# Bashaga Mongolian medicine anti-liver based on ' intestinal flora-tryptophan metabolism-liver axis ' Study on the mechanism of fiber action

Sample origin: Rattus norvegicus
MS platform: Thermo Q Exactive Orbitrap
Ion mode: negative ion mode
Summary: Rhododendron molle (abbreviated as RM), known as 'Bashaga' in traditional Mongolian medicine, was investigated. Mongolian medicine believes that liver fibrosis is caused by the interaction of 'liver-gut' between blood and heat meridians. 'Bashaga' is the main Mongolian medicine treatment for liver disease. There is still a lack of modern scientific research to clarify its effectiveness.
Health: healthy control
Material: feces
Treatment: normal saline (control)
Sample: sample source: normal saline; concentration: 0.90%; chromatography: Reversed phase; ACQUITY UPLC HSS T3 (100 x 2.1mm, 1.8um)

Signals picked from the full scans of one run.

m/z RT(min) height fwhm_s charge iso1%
469.172 8.88 5.7e4 13 - -
461.172 8.88 5.5e4 13 - -
513.289 8.88 5.4e4 9 - -
209.066 8.88 5.2e4 32 - -
525.288 8.88 4.4e4 11 - -
545.114 8.91 4.5e5 9 1 20
403.285 8.91 4.3e5 15 - -
153.868 8.91 4.2e5 37 - -
135.970 8.91 4.1e5 11 - -
118.898 8.91 4.0e5 11 - -
444.181 8.91 2.9e5 11 - -
397.189 8.91 2.9e5 6 - -
481.170 8.91 2.8e5 9 - -
467.172 8.91 2.7e5 11 - -
155.865 8.91 2.2e5 28 - -
120.896 8.91 2.0e5 11 - -
220.873 8.91 1.9e5 11 - -
213.883 8.91 1.7e5 9 - -
443.317 8.91 1.6e5 9 - -
451.328 8.91 1.6e5 9 - -
643.204 8.91 1.5e5 6 - -
138.889 8.91 1.5e5 13 - -
471.348 8.91 1.5e5 9 - -
152.886 8.91 1.5e5 11 - -
182.919 8.91 1.3e5 11 - -
244.897 8.91 1.2e5 15 - -
350.126 8.91 1.1e5 6 - -
167.836 8.91 1.1e5 13 - -
162.913 8.91 1.0e5 11 - -
457.296 8.91 9.6e4 11 - -
119.899 8.91 9.0e4 6 - -
498.784 8.91 8.2e4 19 - -
416.174 8.91 8.1e4 9 - -
562.104 8.91 7.8e4 19 - -
492.109 8.91 7.6e4 28 - -
176.843 8.91 7.1e4 13 - -
126.880 8.91 7.0e4 15 - -
461.364 8.91 6.8e4 9 - -
365.200 8.91 5.8e4 6 - -
309.154 8.91 5.3e4 11 - -
301.033 8.91 5.1e4 17 - -
515.177 8.91 5.0e4 13 - -
557.315 8.91 5.0e4 15 - -
496.104 8.91 4.2e4 15 - -
178.839 8.91 3.9e4 13 - -
243.790 8.91 2.7e4 9 - -
333.135 8.91 2.4e4 9 - -
495.280 8.91 2.4e4 22 - -
224.803 8.91 2.2e4 17 - -
134.864 8.95 3.3e5 13 - -
578.247 8.95 3.1e5 9 - -
595.237 8.95 2.9e5 9 - -
118.926 8.95 1.9e5 74 - -
226.909 8.95 1.5e5 13 - -
631.213 8.95 1.4e5 11 - -
194.905 8.95 1.4e5 9 - -
433.296 8.95 1.2e5 13 - -
169.833 8.95 1.1e5 9 - -
189.861 8.95 1.1e5 9 - -
148.969 8.95 9.9e4 9 - -
633.210 8.95 9.4e4 15 - -
171.831 8.95 5.8e4 9 - -
209.949 8.95 5.2e4 11 - -
180.839 8.95 4.6e4 22 - -
228.904 8.95 4.5e4 11 - -
160.935 8.95 4.5e4 75 - -
215.880 8.95 4.2e4 22 - -
197.906 8.95 4.0e4 24 - -
365.270 8.95 2.6e4 13 - -
522.391 8.99 5.8e4 6 - -
622.256 8.99 5.2e4 9 - -
749.460 8.99 4.0e4 35 - -
234.820 9.02 3.5e5 52 - -
146.923 9.02 1.5e5 169 - -
591.319 9.02 1.4e5 6 - -
236.817 9.02 1.4e5 22 - -
295.736 9.02 1.3e5 19 - -
494.106 9.02 8.2e4 41 - -
218.824 9.02 7.7e4 17 - -
255.791 9.02 5.0e4 24 - -
249.892 9.02 5.0e4 17 - -
508.373 9.02 4.0e4 43 - -
154.868 9.02 3.3e4 17 - -
404.846 9.02 3.3e4 30 - -
232.825 9.02 3.2e4 17 - -
381.337 9.02 3.0e4 19 - -
335.862 9.02 2.7e4 39 - -
227.935 9.02 2.6e4 30 - -
651.447 9.02 2.4e4 15 - -
551.344 9.06 4.5e5 11 1 29
583.458 9.06 2.6e5 9 - -
405.301 9.06 1.6e5 6 - -
431.317 9.06 1.5e5 11 - -
293.249 9.06 1.4e5 15 1 22
106.040 9.06 9.1e4 32 - -
488.156 9.06 8.2e4 9 - -
365.140 9.06 6.7e4 22 - -
568.335 9.06 6.6e4 11 - -
526.129 9.06 5.5e4 9 - -
345.244 9.06 4.7e4 6 - -
